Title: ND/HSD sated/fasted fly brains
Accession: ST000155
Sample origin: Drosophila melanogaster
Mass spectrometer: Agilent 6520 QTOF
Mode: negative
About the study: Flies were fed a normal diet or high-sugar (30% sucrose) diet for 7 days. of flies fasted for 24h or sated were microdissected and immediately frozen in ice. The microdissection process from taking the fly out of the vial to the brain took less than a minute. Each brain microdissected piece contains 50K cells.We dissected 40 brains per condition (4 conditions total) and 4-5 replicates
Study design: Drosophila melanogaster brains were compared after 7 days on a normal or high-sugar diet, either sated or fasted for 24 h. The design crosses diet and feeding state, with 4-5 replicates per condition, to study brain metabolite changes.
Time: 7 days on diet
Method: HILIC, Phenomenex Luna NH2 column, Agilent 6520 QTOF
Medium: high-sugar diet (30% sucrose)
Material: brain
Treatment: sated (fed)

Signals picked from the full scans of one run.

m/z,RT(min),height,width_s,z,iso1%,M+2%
504.000,22.68,1.5e3,12,-,-,-
463.978,22.68,9.6e2,14,-,-,-
448.003,22.70,1.5e3,13,-,-,-
291.086,22.70,1.2e3,15,-,-,-
233.046,22.70,8.1e2,18,-,-,-
490.801,22.71,1.4e3,60,-,-,-
519.020,22.71,1.3e3,17,-,-,-
198.954,22.71,1.0e3,54,-,-,-
276.878,22.71,9.0e2,15,-,-,-
235.916,22.71,8.6e2,14,-,-,-
350.854,22.71,8.2e2,90,-,-,-
408.877,22.71,7.9e2,7,-,-,-
440.039,22.73,2.3e3,11,-,-,-
441.872,22.73,1.2e3,39,-,-,-
463.973,22.73,1.0e3,6,-,-,-
657.793,22.73,7.9e2,42,-,-,-
655.797,22.73,7.2e2,9,-,-,-
343.997,22.75,1.8e3,19,-,-,-
581.974,22.75,7.3e2,11,-,-,-
374.851,22.76,1.1e3,14,-,-,-
390.867,22.78,1.6e3,50,-,-,-
254.905,22.78,1.5e3,13,-,-,-
313.902,22.78,8.5e2,19,-,-,-
176.932,22.80,1.7e3,85,-,-,-
330.903,22.81,1.5e3,90,-,-,-
196.910,22.81,1.4e3,11,-,-,-
343.995,22.83,1.7e3,37,-,-,-
637.782,22.83,9.4e2,16,-,-,-
478.840,22.83,8.3e2,11,-,-,-
248.971,22.83,7.8e2,42,-,-,-
212.913,22.85,1.5e3,74,-,-,-
339.894,22.85,9.3e2,4,-,-,-
344.072,22.85,7.5e2,6,-,-,-
141.017,22.85,7.3e2,40,-,-,-
306.077,22.86,9.9e2,13,-,-,-
691.980,22.86,9.5e2,11,-,-,-
152.933,22.86,8.5e2,8,-,-,-
176.043,22.88,8.0e2,9,-,-,-
317.893,22.88,7.1e2,17,-,-,-
114.926,22.90,1.4e3,232,-,-,-
276.881,22.90,8.7e2,13,-,-,-
191.019,22.91,9.8e2,15,-,-,-
622.822,22.91,7.2e2,58,-,-,-
270.881,22.93,2.7e3,68,-,-,-
343.072,22.93,2.3e3,20,-,-,-
380.905,22.93,1.6e3,69,-,-,-
595.012,22.93,8.2e2,22,-,-,-
288.910,22.95,2.1e3,51,-,-,-
364.889,22.95,1.2e3,77,-,-,-
254.957,22.95,1.1e3,24,-,-,-
176.979,22.95,9.8e2,20,-,-,-
596.816,22.95,9.2e2,15,-,-,-
957.968,22.96,1.6e3,98,-,-,-
956.975,22.96,1.0e3,63,-,-,-
143.107,22.96,7.5e2,47,-,-,-
366.887,22.96,7.2e2,18,-,-,-
196.907,22.98,1.6e3,11,-,-,-
518.036,22.98,1.1e3,20,-,-,-
339.898,22.98,8.6e2,10,-,-,-
353.860,22.98,7.7e2,9,-,-,-
272.881,23.00,1.6e3,18,-,-,-
371.869,23.00,1.2e3,14,-,-,-
150.938,23.01,1.1e3,15,-,-,-
255.233,23.01,1.0e3,90,-,-,-
270.931,23.01,9.6e2,17,-,-,-
235.918,23.01,8.8e2,58,-,-,-
983.995,23.01,7.1e2,37,-,-,-
287.911,23.03,1.0e3,36,-,-,-
432.832,23.03,7.6e2,9,-,-,-
1002.924,23.05,1.5e3,22,-,-,-
233.045,23.06,8.6e2,16,-,-,-
253.020,23.06,8.5e2,60,-,-,-
457.835,23.08,1.5e3,9,-,-,-
415.869,23.08,1.4e3,10,-,-,-
640.781,23.08,7.8e2,14,-,-,-
536.807,23.10,2.1e3,56,-,-,-
516.800,23.10,7.7e2,4,-,-,-
456.964,23.10,7.5e2,21,-,-,-
1000.923,23.13,1.2e3,143,-,-,-
520.847,23.15,1.4e3,47,-,-,-
553.816,23.15,1.0e3,61,-,-,-
313.899,23.15,8.0e2,9,-,-,-
345.008,23.16,2.7e3,13,-,-,-
191.022,23.16,9.3e2,12,-,-,-
371.864,23.18,1.0e3,9,-,-,-
431.833,23.18,8.0e2,72,-,-,-
275.880,23.18,7.7e2,69,-,-,-
168.961,23.21,7.6e2,14,-,-,-
254.909,23.23,1.9e3,21,-,-,-
343.995,23.23,1.7e3,46,-,-,-
98.953,23.23,1.5e3,219,-,-,-
196.908,23.23,1.4e3,11,-,-,-
432.827,23.23,8.6e2,17,-,-,-
197.040,23.25,2.0e3,53,-,-,-
260.921,23.25,1.1e3,11,-,-,-
339.896,23.25,1.0e3,22,-,-,-
553.820,23.25,9.1e2,6,-,-,-
319.888,23.25,7.7e2,14,-,-,-
455.832,23.26,1.3e3,16,-,-,-
354.859,23.26,1.0e3,10,-,-,-
175.954,23.26,7.0e2,31,-,-,-
392.859,23.28,8.1e2,7,-,-,-
272.881,23.30,1.5e3,63,-,-,-
350.857,23.31,7.5e2,13,-,-,-
691.973,23.33,9.1e2,9,-,-,-
408.866,23.35,7.2e2,4,-,-,-
478.834,23.36,8.1e2,18,-,-,-
295.887,23.36,7.0e2,81,-,-,-
380.902,23.38,1.7e3,10,-,-,-
415.873,23.38,1.5e3,85,-,-,-
596.810,23.38,8.5e2,6,-,-,-
353.857,23.40,1.2e3,85,-,-,-
208.069,23.40,9.3e2,47,-,-,-
233.046,23.40,9.2e2,12,-,-,-
191.020,23.40,8.9e2,26,-,-,-
318.887,23.41,1.9e3,77,-,-,-
462.066,23.41,1.8e3,13,1,28,-
276.879,23.41,1.1e3,15,-,-,-
276.928,23.41,9.8e2,23,-,-,-
432.831,23.41,9.0e2,24,-,-,-
308.507,23.43,1.4e3,10,-,-,-
379.907,23.43,8.5e2,51,-,-,-
196.911,23.45,1.3e3,10,-,-,-
553.820,23.46,8.5e2,12,-,-,-
339.896,23.48,9.8e2,5,-,-,-
378.993,23.48,9.6e2,9,-,-,-
621.821,23.48,7.5e2,26,-,-,-
296.882,23.48,7.5e2,11,-,-,-
311.903,23.50,1.5e3,124,-,-,-
186.974,23.50,1.4e3,6,-,-,-
155.060,23.51,1.2e3,21,-,-,-
658.788,23.53,1.1e3,118,-,-,-
285.047,23.53,9.3e2,16,-,-,-
630.798,23.53,8.6e2,32,-,-,-
301.013,23.53,7.4e2,10,-,-,-
350.852,23.55,7.5e2,40,-,-,-
260.921,23.56,1.4e3,10,-,-,-
313.899,23.56,8.3e2,20,-,-,-
520.852,23.60,1.1e3,19,-,-,-
356.853,23.60,7.6e2,8,-,-,-
552.818,23.61,2.1e3,101,1,45,-
196.906,23.61,1.4e3,15,-,-,-
212.914,23.61,1.1e3,49,-,-,-
760.767,23.61,1.1e3,55,-,-,-
478.839,23.61,7.1e2,12,-,-,-
416.871,23.63,1.7e3,117,-,-,-
1000.924,23.63,1.3e3,78,-,-,-
408.875,23.63,7.2e2,16,-,-,-
317.890,23.65,7.5e2,26,-,-,-
257.925,23.66,2.5e3,92,-,-,-
314.894,23.68,1.3e3,57,-,-,-
175.957,23.70,8.2e2,8,-,-,-
285.050,23.70,7.6e2,19,-,-,-
254.907,23.71,1.8e3,35,-,-,-
339.893,23.71,9.1e2,18,-,-,-
176.982,23.73,1.1e3,7,-,-,-
196.902,23.75,1.4e3,5,-,-,-
374.852,23.75,1.3e3,6,-,-,-
364.889,23.75,1.2e3,68,-,-,-
276.930,23.75,7.5e2,10,-,-,-
533.811,23.76,1.7e3,158,-,-,-
134.972,23.76,1.5e3,217,-,-,-
378.991,23.76,1.3e3,51,-,-,-
313.900,23.76,1.0e3,9,-,-,-
640.778,23.76,7.9e2,13,-,-,-
432.829,23.78,1.0e3,27,-,-,-
233.045,23.78,9.5e2,16,-,-,-
150.939,23.80,1.2e3,116,-,-,-
314.889,23.80,1.2e3,7,-,-,-
176.933,23.81,1.5e3,30,-,-,-
596.815,23.81,1.3e3,28,-,-,-
413.874,23.83,1.3e3,12,-,-,-
519.849,23.85,1.9e3,108,-,-,-
276.880,23.85,9.3e2,19,-,-,-
502.836,23.85,8.8e2,76,-,-,-
332.884,23.85,8.4e2,11,-,-,-
176.978,23.86,8.4e2,18,-,-,-
374.857,23.88,1.4e3,29,-,-,-
595.802,23.88,7.6e2,13,-,-,-
176.045,23.90,1.1e3,76,-,-,-
595.790,23.90,8.6e2,19,-,-,-
318.888,23.91,2.1e3,51,-,-,-
442.016,23.91,1.6e3,15,-,-,-
176.044,23.91,1.1e3,22,-,-,-
330.901,23.93,1.6e3,6,-,-,-
390.866,23.96,1.4e3,90,-,-,-
700.796,23.96,1.1e3,51,-,-,-
340.893,23.96,7.2e2,57,-,-,-
392.857,23.98,7.1e2,27,-,-,-
311.901,24.00,1.3e3,6,-,-,-
332.887,24.01,7.6e2,6,-,-,-
197.039,24.05,1.3e3,23,-,-,-
378.988,24.05,9.0e2,13,-,-,-
319.887,24.05,7.3e2,56,-,-,-
272.879,24.06,1.1e3,18,-,-,-
427.007,24.08,2.7e3,13,-,-,-
536.807,24.08,2.4e3,100,-,-,-
413.824,24.08,1.6e3,25,-,-,-
408.875,24.08,8.0e2,25,-,-,-
640.784,24.08,8.0e2,14,-,-,-
